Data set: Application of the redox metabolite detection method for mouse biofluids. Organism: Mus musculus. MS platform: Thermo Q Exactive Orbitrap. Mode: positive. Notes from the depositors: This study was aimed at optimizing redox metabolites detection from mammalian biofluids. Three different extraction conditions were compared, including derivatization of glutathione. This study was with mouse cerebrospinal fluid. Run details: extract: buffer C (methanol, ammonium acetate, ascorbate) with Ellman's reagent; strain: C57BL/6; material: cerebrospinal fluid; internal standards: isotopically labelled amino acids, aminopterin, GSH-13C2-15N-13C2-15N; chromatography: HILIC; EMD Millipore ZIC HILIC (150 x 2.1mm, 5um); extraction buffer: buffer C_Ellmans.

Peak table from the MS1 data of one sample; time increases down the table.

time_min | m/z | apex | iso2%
17.38 | 418.893 | 2.2e4 | -
17.38 | 182.024 | 1.9e4 | -
17.38 | 186.160 | 1.9e4 | -
17.41 | 177.112 | 2.1e4 | -
17.41 | 164.930 | 2.0e4 | -
17.41 | 180.110 | 2.0e4 | -
17.41 | 242.914 | 1.9e4 | -
17.41 | 168.158 | 1.9e4 | -
17.43 | 200.201 | 2.3e4 | -
17.43 | 240.096 | 2.0e4 | -
17.46 | 188.129 | 2.6e4 | -
17.46 | 685.201 | 2.5e4 | -
17.46 | 278.268 | 2.0e4 | -
17.46 | 84.044 | 2.0e4 | -
17.46 | 153.139 | 1.9e4 | -
17.46 | 79.021 | 1.8e4 | -
17.48 | 103.131 | 2.2e4 | -
17.51 | 139.018 | 7.5e4 | -
17.51 | 280.983 | 4.2e4 | -
17.51 | 251.978 | 2.6e4 | -
17.51 | 144.102 | 2.4e4 | -
17.51 | 400.882 | 2.2e4 | -
17.51 | 155.982 | 2.1e4 | -
17.51 | 118.123 | 2.1e4 | -
17.51 | 154.123 | 2.0e4 | -
17.53 | 120.089 | 2.5e4 | -
17.53 | 314.146 | 2.4e4 | -
17.56 | 126.128 | 2.5e4 | -
17.56 | 708.487 | 2.2e4 | -
17.56 | 126.091 | 2.1e4 | -
17.56 | 221.138 | 2.0e4 | -
17.56 | 208.181 | 1.9e4 | -
17.56 | 340.915 | 1.8e4 | -
17.58 | 375.937 | 5.8e4 | -
17.58 | 256.983 | 4.4e4 | -
17.58 | 115.075 | 2.9e4 | -
17.58 | 156.077 | 2.9e4 | -
17.58 | 195.974 | 2.5e4 | -
17.58 | 166.064 | 2.2e4 | -
17.58 | 247.226 | 2.0e4 | -
17.61 | 190.050 | 2.7e4 | -
17.61 | 160.120 | 2.5e4 | -
17.61 | 136.076 | 2.0e4 | -
17.61 | 142.948 | 1.9e4 | -
17.61 | 183.138 | 1.9e4 | -
17.61 | 159.100 | 1.9e4 | -
17.63 | 210.112 | 2.4e4 | -
17.63 | 99.055 | 2.3e4 | -
17.63 | 185.154 | 2.2e4 | -
17.63 | 380.241 | 1.9e4 | -
17.63 | 203.993 | 1.9e4 | -
17.66 | 163.071 | 1.1e5 | -
17.66 | 337.940 | 2.8e4 | -
17.66 | 760.217 | 2.0e4 | -
17.71 | 233.967 | 9.1e4 | -
17.71 | 139.018 | 8.5e4 | -
17.71 | 181.939 | 3.0e4 | -
17.71 | 222.965 | 2.4e4 | -
17.71 | 326.146 | 2.0e4 | -
17.73 | 311.944 | 4.4e4 | -
17.73 | 221.017 | 3.3e4 | -
17.73 | 127.123 | 2.5e4 | -
17.73 | 453.902 | 2.4e4 | -
17.73 | 251.070 | 2.2e4 | -
17.73 | 380.337 | 2.1e4 | -
17.73 | 144.043 | 2.0e4 | -
17.76 | 176.103 | 1.2e5 | -
17.76 | 100.087 | 3.9e4 | -
17.76 | 140.118 | 2.8e4 | -
17.76 | 418.892 | 2.5e4 | -
17.76 | 74.079 | 2.4e4 | -
17.76 | 759.220 | 2.2e4 | -
17.76 | 157.097 | 2.0e4 | -
17.81 | 452.880 | 2.9e4 | -
17.81 | 156.077 | 2.1e4 | -
17.81 | 191.128 | 2.0e4 | -
17.83 | 274.944 | 8.8e4 | -
17.83 | 139.018 | 8.7e4 | -
17.83 | 174.001 | 6.3e4 | -
17.83 | 445.119 | 2.4e4 | -
17.86 | 129.102 | 3.3e4 | -
17.86 | 415.211 | 1.9e4 | -
17.89 | 346.981 | 3.0e4 | -
17.89 | 196.105 | 2.6e4 | -
17.91 | 174.112 | 2.4e4 | -
17.91 | 465.376 | 2.0e4 | -
17.91 | 180.003 | 2.0e4 | -
17.91 | 195.138 | 1.9e4 | -
17.94 | 101.107 | 2.4e4 | -
17.94 | 240.096 | 2.0e4 | -
17.94 | 232.042 | 2.0e4 | -
17.94 | 269.004 | 2.0e4 | -
17.94 | 290.268 | 2.0e4 | -
17.94 | 121.101 | 2.0e4 | -
17.94 | 193.122 | 2.0e4 | -
17.94 | 284.149 | 1.9e4 | -
17.96 | 101.071 | 1.9e4 | -
17.99 | 180.110 | 2.5e4 | -
18.01 | 351.937 | 7.9e4 | -
18.01 | 257.967 | 5.8e4 | -
18.01 | 612.181 | 3.2e4 | -
18.01 | 250.994 | 2.7e4 | -
18.01 | 277.179 | 2.2e4 | -
18.01 | 79.021 | 2.2e4 | -
18.01 | 154.097 | 1.9e4 | -
18.01 | 184.133 | 1.9e4 | -
18.04 | 139.018 | 8.5e4 | -
18.04 | 123.080 | 3.1e4 | -
18.04 | 120.089 | 2.4e4 | -
18.04 | 133.101 | 1.9e4 | -
18.06 | 220.177 | 2.2e4 | -
18.06 | 686.199 | 2.0e4 | -
18.09 | 142.948 | 2.4e4 | -
18.09 | 405.299 | 2.4e4 | -
18.09 | 173.117 | 2.4e4 | -
18.09 | 375.925 | 1.9e4 | -
18.09 | 196.133 | 1.9e4 | -
18.11 | 215.973 | 2.6e4 | -
18.11 | 137.096 | 2.0e4 | -
18.14 | 254.175 | 2.5e4 | -
18.14 | 312.228 | 2.3e4 | -
18.14 | 134.118 | 2.2e4 | -
18.14 | 157.170 | 2.0e4 | -
18.14 | 418.893 | 2.0e4 | -
18.16 | 136.112 | 1.9e4 | -
18.16 | 203.993 | 1.9e4 | -
18.19 | 154.050 | 2.1e4 | -
18.19 | 499.204 | 2.0e4 | -
18.19 | 159.100 | 1.8e4 | -
18.21 | 197.017 | 1.2e5 | -
18.21 | 98.984 | 3.9e4 | -
18.21 | 183.138 | 2.1e4 | -
18.21 | 226.097 | 1.9e4 | -
18.24 | 228.170 | 2.6e4 | -
18.24 | 256.175 | 2.3e4 | -
18.24 | 136.076 | 2.2e4 | -
18.24 | 449.366 | 2.2e4 | -
18.24 | 239.102 | 1.9e4 | -
18.26 | 273.960 | 9.3e4 | -
18.26 | 139.018 | 8.2e4 | -
18.26 | 274.994 | 8.1e4 | -
18.26 | 378.900 | 4.0e4 | -
18.26 | 164.128 | 2.8e4 | -
18.26 | 539.162 | 2.2e4 | -
18.26 | 159.065 | 2.2e4 | -
18.26 | 115.112 | 1.9e4 | -
18.29 | 352.921 | 3.5e4 | -
18.29 | 179.990 | 2.4e4 | -
18.29 | 190.050 | 2.0e4 | -
18.31 | 445.119 | 2.9e4 | -
18.34 | 112.039 | 2.1e4 | -
18.34 | 153.066 | 2.0e4 | -
18.34 | 392.287 | 2.0e4 | -
18.36 | 116.071 | 2.2e4 | -
18.36 | 294.206 | 1.9e4 | -
18.39 | 158.117 | 3.3e4 | -
18.39 | 203.143 | 2.2e4 | -
18.39 | 218.895 | 1.9e4 | -
18.41 | 139.087 | 2.2e4 | -
18.44 | 158.137 | 2.5e4 | -
18.44 | 157.170 | 2.3e4 | -
18.44 | 300.201 | 2.2e4 | -
18.46 | 98.984 | 4.4e4 | -
18.46 | 141.102 | 2.8e4 | -
18.46 | 239.128 | 2.6e4 | -
18.46 | 195.088 | 2.3e4 | -
18.46 | 217.107 | 2.0e4 | -
18.49 | 89.107 | 2.9e4 | -
18.49 | 155.990 | 2.7e4 | -
18.49 | 230.175 | 2.5e4 | -
18.49 | 400.882 | 2.4e4 | -
18.49 | 173.154 | 2.2e4 | -
18.49 | 144.043 | 2.2e4 | -
18.49 | 251.070 | 1.9e4 | -
18.51 | 297.960 | 9.2e4 | -
18.54 | 136.950 | 9.1e4 | -
18.54 | 120.024 | 8.3e4 | -
18.54 | 102.013 | 4.0e4 | -
18.54 | 174.112 | 2.2e4 | -
18.54 | 180.102 | 2.1e4 | -
18.54 | 215.973 | 2.1e4 | -
18.54 | 118.123 | 1.9e4 | -
18.54 | 197.117 | 1.9e4 | -
18.54 | 128.143 | 1.9e4 | -
18.56 | 374.903 | 1.3e5 | -
18.56 | 139.050 | 5.7e4 | -
18.56 | 143.081 | 2.6e4 | -
18.56 | 334.872 | 2.3e4 | -
18.56 | 353.120 | 1.9e4 | -
18.59 | 237.169 | 2.6e4 | -
18.59 | 153.127 | 2.6e4 | -
18.59 | 141.066 | 2.3e4 | -
18.59 | 101.071 | 2.2e4 | -
18.59 | 180.003 | 2.1e4 | -
18.59 | 145.019 | 1.9e4 | -
18.59 | 297.925 | 1.9e4 | -
18.61 | 359.921 | 2.3e4 | -
18.61 | 360.863 | 2.0e4 | -
18.64 | 422.864 | 3.7e4 | -
18.64 | 126.103 | 2.8e4 | -
